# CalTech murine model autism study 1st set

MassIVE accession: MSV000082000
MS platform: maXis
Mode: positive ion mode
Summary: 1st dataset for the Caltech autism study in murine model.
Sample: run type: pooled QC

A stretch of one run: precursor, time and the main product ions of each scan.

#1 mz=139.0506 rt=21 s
79.0217 235
93.0444 109
95.0605 69
98.9802 63
120.9954 100
121.0992 60
128.0201 178
139.0523 999

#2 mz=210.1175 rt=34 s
86.0957 296
119.9430 72
132.0794 72
132.1015 999
133.0834 88
150.0629 59
165.0163 68
167.1237 111
176.9443 101
186.9295 65

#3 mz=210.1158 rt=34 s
86.0949 370
96.9949 107
132.1019 999
133.1044 166
150.0595 70
174.9730 81
185.0236 118
206.9752 92

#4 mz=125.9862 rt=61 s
84.9600 999
102.9688 389
106.0251 68
120.9604 77

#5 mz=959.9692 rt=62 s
249.9075 100
436.9171 139
663.7903 60
774.6316 66
810.9291 60
829.9899 55
839.3343 79
851.7420 66
957.9893 63
959.9561 999

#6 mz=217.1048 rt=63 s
84.9556 89
128.9898 114
159.9424 105
174.9959 114
176.9359 93
192.9880 101
194.9951 97
195.0144 126
204.9562 93
217.1035 999

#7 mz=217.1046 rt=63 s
128.9849 160
129.9780 82
146.9971 92
162.0055 103
174.9539 92
176.9863 100
193.0014 192
199.1461 107
212.9438 178
217.1036 999

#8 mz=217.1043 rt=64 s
90.9471 113
143.9968 95
168.9976 113
176.9516 77
177.0083 172
191.0240 95
193.0005 102
194.9978 183
199.9510 91
217.1011 999

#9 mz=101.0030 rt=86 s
79.0159 135
101.0034 999

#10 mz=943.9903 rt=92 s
664.7264 107
764.7603 126
809.1009 89
812.7116 81
815.6003 89
870.7303 81
881.1470 85
902.6138 74
940.9806 81
943.9839 999

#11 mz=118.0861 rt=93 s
90.9458 108
97.0144 141
98.9715 46
115.0143 162
118.0880 999

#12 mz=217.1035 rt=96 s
102.9724 79
114.9712 61
119.9560 92
125.0329 122
129.9776 92
132.9568 61
135.9230 79
136.9315 116
201.0293 67
217.1065 999

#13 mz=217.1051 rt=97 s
85.0269 92
173.0123 77
173.0795 65
173.9921 55
174.9479 74
175.0181 74
192.9599 49
194.9354 99
214.9242 108
217.1049 999

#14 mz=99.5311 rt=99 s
77.0007 479
79.0174 287
87.0045 999
88.0215 479
92.9480 424

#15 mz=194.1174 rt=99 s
135.0450 338
136.0502 47
144.0753 54
146.9271 34
152.9553 51
153.0128 31
172.9969 56
177.0985 36
177.9813 31
194.1196 999

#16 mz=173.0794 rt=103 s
84.9596 164
102.9987 92
137.9676 116
149.9655 112
150.0151 404
150.0426 144
150.9774 116
152.9617 120
167.0108 116
173.0785 999

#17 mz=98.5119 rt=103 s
87.0045 999
90.9514 298
96.0112 415

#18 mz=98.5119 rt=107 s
78.0033 135
86.9861 146
87.0039 999
90.9489 141
96.0081 934

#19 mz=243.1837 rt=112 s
101.9492 50
102.0932 265
123.1191 95
135.9976 42
182.1775 89
193.1391 120
196.9166 43
202.1056 62
239.9701 46
243.1858 999

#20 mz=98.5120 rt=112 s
87.0049 851
95.0126 703
96.0088 999

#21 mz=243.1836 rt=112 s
84.0824 28
85.0638 32
102.0924 234
123.1185 164
128.1101 24
161.1356 27
175.0275 21
193.1405 23
207.1106 35
243.1817 999

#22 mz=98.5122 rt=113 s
77.9996 227
87.0047 999
88.0228 893
88.0409 129
94.9149 394
96.0179 257

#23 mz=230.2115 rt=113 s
86.0968 86
116.0674 57
130.1221 159
131.1310 104
184.1352 83
189.0357 68
206.8988 57
212.9218 86
219.0095 70
230.2132 999

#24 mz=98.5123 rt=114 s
86.0070 121
87.0041 999
89.9478 90
90.9454 72
94.0079 136

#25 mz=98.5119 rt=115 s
86.0023 247
87.0045 999
88.0235 552
96.0100 599

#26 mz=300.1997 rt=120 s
123.1158 76
140.1336 40
143.0925 84
193.1386 425
202.1067 79
217.1223 44
250.1516 206
287.9945 36
298.6771 37
300.1987 999

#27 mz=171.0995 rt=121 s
88.9506 86
131.9889 70
141.0297 127
143.9726 59
148.0229 67
149.9432 143
153.0920 102
162.0052 59
162.9924 92
171.0998 999

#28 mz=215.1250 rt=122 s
131.9326 219
149.9373 58
160.9981 50
172.9561 50
177.0302 65
182.9950 48
187.1254 52
196.1116 79
198.9170 48
215.1262 999

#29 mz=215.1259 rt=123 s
125.0325 60
155.1050 71
158.9293 57
172.9537 74
174.9931 63
192.9974 54
202.8720 57
215.1256 999

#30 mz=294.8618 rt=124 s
102.0894 359
123.1154 241
193.1402 856
202.1110 271
216.1190 271
223.8192 302
250.1566 246
253.8307 215
261.8238 292
294.8643 999

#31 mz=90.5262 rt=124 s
79.0170 225
87.0044 354
87.9593 129
88.0234 999
88.0900 83

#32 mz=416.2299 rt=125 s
202.1074 607
216.1227 349
223.0865 116
314.2231 132
329.9039 132
355.2020 120
356.9824 132
375.0298 116
393.2997 110
416.2274 999

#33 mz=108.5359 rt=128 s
87.0037 234
96.0104 119
97.5127 553
98.5099 999
105.4978 136
106.5169 302

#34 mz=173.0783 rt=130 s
84.9660 118
113.9678 146
122.0188 126
132.0044 300
132.9585 103
149.9416 225
150.0145 438
155.1138 130
156.9737 111
173.0812 999

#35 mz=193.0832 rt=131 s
87.0430 146
131.0456 182
135.0451 239
152.9740 130
166.0252 146
171.0101 135
172.9796 166
178.9855 193
181.0663 177
193.0832 999

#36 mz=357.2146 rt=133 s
123.1145 57
143.0941 87
144.0665 36
145.0502 93
159.0662 47
202.1047 41
216.1248 300
250.1538 422
349.0219 55
357.2166 999

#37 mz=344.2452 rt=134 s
121.1066 135
130.0930 111
130.1200 402
136.9799 111
273.9131 101
281.9080 189
284.9880 132
301.2113 111
342.1474 101
344.2431 999

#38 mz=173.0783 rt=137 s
131.9210 125
132.0018 139
143.9981 115
149.0103 94
149.9491 185
150.0151 460
150.9379 70
167.9495 87
168.0243 111
173.0766 999

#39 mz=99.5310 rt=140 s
79.0167 313
87.0046 999
88.0254 253
96.0097 447

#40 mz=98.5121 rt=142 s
86.0052 258
87.0033 999
88.0076 208
94.9973 183

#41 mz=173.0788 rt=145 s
110.9778 113
126.0978 117
130.0107 93
148.9783 97
148.9959 93
149.9404 291
150.0126 505
150.9454 109
151.0092 138
173.0783 999

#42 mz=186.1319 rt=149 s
84.0778 128
89.0410 132
117.0172 118
127.0931 193
141.9978 107
161.9624 203
163.1152 999
176.0219 118
181.1233 300
186.1302 485

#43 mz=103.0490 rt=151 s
79.0177 615
88.0232 999
97.0269 425
100.0331 40

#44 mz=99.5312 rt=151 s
78.0002 312
87.0046 715
90.0083 202
96.0088 999

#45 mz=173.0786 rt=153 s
80.9479 88
131.9278 200
132.0452 102
146.1143 119
149.9411 105
150.0130 389
151.9372 151
161.0658 217
161.0843 252
173.0785 999

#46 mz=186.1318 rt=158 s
75.0277 105
101.9877 86
127.0925 237
142.0194 92
144.1089 86
145.1041 204
156.9757 92
163.0893 89
163.1162 999
181.1256 326

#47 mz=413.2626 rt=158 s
142.0859 282
144.0638 37
219.0341 35
241.1205 50
254.2125 587
301.1558 33
355.0060 34
378.0642 36
410.3263 32
413.2664 999

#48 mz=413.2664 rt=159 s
142.0862 392
251.1611 47
254.2122 999
255.2050 72
411.2245 48
413.2649 631

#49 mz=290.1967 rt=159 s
90.9762 149
100.0460 140
118.0506 264
118.0875 132
132.0649 537
190.1230 128
191.1755 136
208.0433 140
243.0189 198
290.1987 999

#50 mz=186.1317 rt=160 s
121.0717 177
125.0693 136
127.0918 144
145.1034 378
156.9988 115
159.0069 119
163.1138 999
173.0835 127
181.1290 436
186.1320 600

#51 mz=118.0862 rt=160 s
86.9462 66
94.0299 78
98.0217 60
116.0362 90
118.0875 999

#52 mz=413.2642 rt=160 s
142.0861 283
144.0642 79
169.9812 79
211.9721 79
254.2109 999
255.2187 63
330.9955 86
354.9349 66
411.2233 116
413.2662 766

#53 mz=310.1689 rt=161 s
99.0792 58
138.0226 547
139.0263 59
188.1043 49
198.0428 674
199.0456 65
231.1880 49
263.1423 56
274.0905 84
310.1718 999

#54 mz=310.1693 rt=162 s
138.0221 999
175.1288 108
193.0207 122
195.1011 115
198.0452 682
207.1078 115
222.0753 132
252.1137 105
274.0873 142
310.1692 688

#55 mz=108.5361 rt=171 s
79.4991 133
86.0033 190
97.5150 999
98.5112 466

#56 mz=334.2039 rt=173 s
88.0381 104
128.0698 155
133.0323 138
162.0565 136
176.0742 423
222.0805 377
240.1952 116
288.2002 84
332.0890 76
334.2070 999

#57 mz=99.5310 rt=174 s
77.9964 286
79.0156 102
87.0050 999
88.0236 178
95.0108 216
95.9756 255
96.0104 910

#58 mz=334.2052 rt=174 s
88.0386 129
133.0288 267
158.0645 79
176.0694 139
176.9807 139
177.0287 92
211.0611 89
220.9692 79
222.0828 122
334.2078 999

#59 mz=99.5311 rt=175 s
87.0032 999
87.0401 120
90.9475 288
91.0268 240
96.0098 559

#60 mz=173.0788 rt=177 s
101.9388 95
131.1728 162
131.9329 95
132.0018 284
149.9384 213
150.0158 999
154.0901 182
161.0494 91
162.0434 103
173.0780 794

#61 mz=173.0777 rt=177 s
102.9505 112
126.9244 138
131.0307 143
131.9290 526
131.9818 120
146.9794 129
149.9413 241
150.0087 143
151.9242 125
173.0777 999

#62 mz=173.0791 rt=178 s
115.0362 96
130.0587 76
131.0352 169
132.0116 110
149.9345 186
149.9717 72
150.0153 393
150.9510 93
170.0665 90
173.0767 999

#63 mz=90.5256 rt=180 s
78.0543 53
79.0181 473
87.0040 125
88.0246 999

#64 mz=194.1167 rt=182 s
89.0571 90
131.0048 90
133.0883 129
135.0478 69
140.0316 75
159.0073 138
167.9489 78
170.9740 99
183.0280 90
194.1192 999

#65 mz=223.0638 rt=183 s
116.0003 142
136.0486 130
149.0250 160
165.0542 228
195.0171 142
198.9796 166
207.1320 154
209.0349 154
215.9823 148
223.0612 999

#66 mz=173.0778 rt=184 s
126.1283 81
131.9314 159
132.0023 152
149.9316 89
150.0149 200
157.0130 130
167.9491 159
173.0808 999

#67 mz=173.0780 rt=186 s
110.9745 105
132.0011 148
133.9254 77
149.9398 313
149.9859 94
150.0157 359
167.9510 57
168.9579 74
173.0809 999

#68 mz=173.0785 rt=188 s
103.0185 51
114.0375 71
131.9265 117
132.0020 218
149.9411 174
150.0148 199
150.9432 46
150.9700 35
162.0042 66
173.0778 999

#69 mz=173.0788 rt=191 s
88.0114 111
116.9920 96
117.0272 103
132.0002 88
133.9301 111
149.9385 350
150.0144 155
163.0871 151
170.0638 92
173.0784 999

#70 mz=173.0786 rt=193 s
108.9147 46
122.0202 64
131.0553 92
149.9301 100
150.0132 228
173.0804 999

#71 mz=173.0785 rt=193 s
75.0463 102
131.9264 201
132.0028 311
132.0373 99
139.0182 127
148.9947 120
149.9398 314
150.0142 438
163.9709 113
173.0793 999

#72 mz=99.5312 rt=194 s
87.0043 999
90.9445 105
95.0096 178
97.0304 194

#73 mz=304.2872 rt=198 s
118.0876 67
122.0795 187
141.1517 80
207.9488 75
211.2162 65
212.2280 75
247.0817 65
249.9914 65
271.0175 92
304.2849 999

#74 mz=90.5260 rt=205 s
77.9990 102
79.0170 144
87.0039 639
88.0234 999

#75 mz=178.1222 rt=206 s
76.9285 61
91.0545 50
101.0035 81
119.0503 67
157.0111 75
178.1245 999

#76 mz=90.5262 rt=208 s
76.5149 157
78.4997 100
79.0193 495
79.5185 67
79.5533 52
87.0033 390
88.0237 999

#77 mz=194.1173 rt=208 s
119.0586 88
131.0008 141
135.0449 125
149.9386 66
152.9316 78
165.0636 97
170.9449 100
170.9704 75
176.9738 100
194.1194 999

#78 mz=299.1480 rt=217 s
83.0490 109
91.0558 122
103.0373 112
107.0844 170
129.0539 333
135.0795 999
153.0370 184
165.0765 204
278.1181 112
284.2295 109

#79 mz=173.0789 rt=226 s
113.0340 69
113.9630 66
130.0539 61
131.9309 72
132.0036 75
132.9321 97
149.9395 270
150.0108 337
170.0604 72
173.0785 999

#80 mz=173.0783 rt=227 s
102.9682 84
130.0635 73
131.0312 115
131.9298 81
132.9244 109
140.0316 64
149.9386 263
150.0130 112
160.0918 98
173.0797 999

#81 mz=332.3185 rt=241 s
118.0940 60
127.0771 39
135.0008 40
256.0925 56
261.1045 44
266.9837 47
277.0077 75
284.2943 279
308.9803 37
332.3175 999

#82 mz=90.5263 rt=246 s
77.9978 115
79.0174 532
87.0054 602
88.0218 999

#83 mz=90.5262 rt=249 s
79.0156 145
79.6873 44
87.5047 91
88.0235 999
88.5264 111

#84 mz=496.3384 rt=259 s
115.9684 98
146.0588 89
184.0469 109
184.0729 999
186.0777 112
287.0038 92
348.9590 101
445.9967 115
446.8935 92
496.3446 636

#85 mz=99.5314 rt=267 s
87.5081 999
90.9515 489
93.9444 245
96.0079 591

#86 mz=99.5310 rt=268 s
87.0086 984
88.0454 353
96.0091 999

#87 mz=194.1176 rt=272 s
129.0160 104
131.9952 87
133.9295 87
135.0465 649
136.0455 91
136.9849 48
150.9277 95
176.9779 99
177.0065 74
194.1186 999

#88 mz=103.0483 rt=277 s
79.0177 444
88.0233 999
97.0284 472

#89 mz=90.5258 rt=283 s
79.0174 167
87.0054 210
88.0224 999

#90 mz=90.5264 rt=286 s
79.0178 380
86.0193 109
87.0046 562
88.0233 999
89.0155 79

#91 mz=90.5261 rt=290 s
79.0193 261
87.0043 323
88.0220 999
88.1154 50

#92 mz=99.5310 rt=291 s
77.9896 500
87.0048 966
96.0096 999

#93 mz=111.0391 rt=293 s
85.0084 120
87.0029 999
87.0409 138
89.9277 184
90.9488 120
96.0099 944
99.0129 488
100.0278 143
107.0252 157
109.0235 129

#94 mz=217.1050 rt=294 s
134.9466 91
151.9376 116
152.1523 88
158.9914 95
175.9158 88
177.0110 326
194.9590 91
195.0439 98
204.8880 91
217.1049 999

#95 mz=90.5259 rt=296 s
77.9978 229
79.0180 473
87.0049 953
88.0222 999

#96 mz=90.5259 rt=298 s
77.9933 66
79.0187 75
87.0083 85
88.0237 999

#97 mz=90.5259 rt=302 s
79.0172 418
86.9792 108
87.0032 236
88.0059 248
88.0237 999

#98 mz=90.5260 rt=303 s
78.0012 80
79.0184 482
87.0053 125
88.0231 999

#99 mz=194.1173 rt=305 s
76.9676 109
133.0847 85
134.9246 55
135.0452 324
136.0482 92
148.9905 68
167.0176 65
176.1203 65
194.1203 999

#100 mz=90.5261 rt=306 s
79.0185 460
87.0049 264
88.0242 999

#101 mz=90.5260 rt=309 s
79.0176 225
87.0017 225
88.0237 999
90.5242 98

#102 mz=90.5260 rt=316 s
79.0146 350
87.0050 87
88.0247 999
88.8634 50

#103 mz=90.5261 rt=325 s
75.0122 222
75.0494 48
79.0163 249
87.0026 175
88.0234 999

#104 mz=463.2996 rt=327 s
133.9668 117
177.0197 91
226.9220 139
310.9089 124
323.2631 102
364.8773 121
373.3721 106
373.4164 128
439.2068 95
463.3011 999

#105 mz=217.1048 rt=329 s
89.9545 90
133.9332 168
134.8835 64
175.9536 97
195.0207 158
203.9088 82
210.9636 39
212.9955 75
217.1020 999

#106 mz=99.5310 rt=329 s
86.1134 109
87.0037 999

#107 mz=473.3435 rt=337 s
100.9905 118
156.9796 115
159.0105 122
236.9294 99
265.0630 99
348.8441 99
368.8914 154
375.9867 126
408.8760 118
473.3457 999

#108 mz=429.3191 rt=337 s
140.0039 62
212.9121 82
261.0990 70
291.9399 104
354.8394 62
362.9736 62
399.9871 67
406.9280 92
424.8225 77
429.3180 999

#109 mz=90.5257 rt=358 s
79.0186 719
87.0028 175
88.0217 999
88.5231 290
90.5257 240

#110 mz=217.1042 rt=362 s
133.9317 142
134.8738 55
134.8886 71
149.0131 61
170.9848 126
176.9542 71
177.0090 58
182.1070 68
192.9702 116
217.1041 999

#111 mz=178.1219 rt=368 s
91.0549 68
97.9903 54
119.0520 130
148.0374 92
153.9369 57
154.0551 60
161.0756 57
167.0198 51
178.1235 999

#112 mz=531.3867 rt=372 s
140.0775 43
180.9073 25
234.9186 26
398.2750 29
412.9760 27
429.0458 27
433.9391 34
472.0053 34
482.8870 38
531.3865 999

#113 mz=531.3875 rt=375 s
117.9963 69
252.9588 51
327.8041 92
378.4090 63
403.8790 54
443.4748 103
466.8055 54
469.8625 60
528.0569 60
531.3867 999

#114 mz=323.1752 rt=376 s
128.9546 124
207.0737 124
223.0849 201
224.0780 124
238.0467 155
251.0835 151
252.0900 523
259.9722 166
267.1458 132
323.1779 999

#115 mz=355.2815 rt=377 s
95.0174 83
125.0394 94
227.0309 134
268.9227 77
282.2756 71
288.9217 128
332.3232 117
338.2331 91
344.6869 80
355.2806 999

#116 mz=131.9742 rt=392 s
86.0979 584
88.0034 402
90.9013 234
97.0075 999
98.0204 415
111.0215 493
112.0176 467
114.0942 506
120.0272 376

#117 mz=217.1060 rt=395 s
142.0623 101
151.9416 72
174.1022 63
176.9740 75
191.0360 66
211.0140 69
213.0085 97
213.0840 110
213.7959 63
217.1064 999

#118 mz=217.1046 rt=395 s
132.0231 131
134.8874 70
140.0020 70
177.0191 87
178.1013 87
195.0270 137
199.1233 74
203.9322 137
212.9910 107
217.1038 999
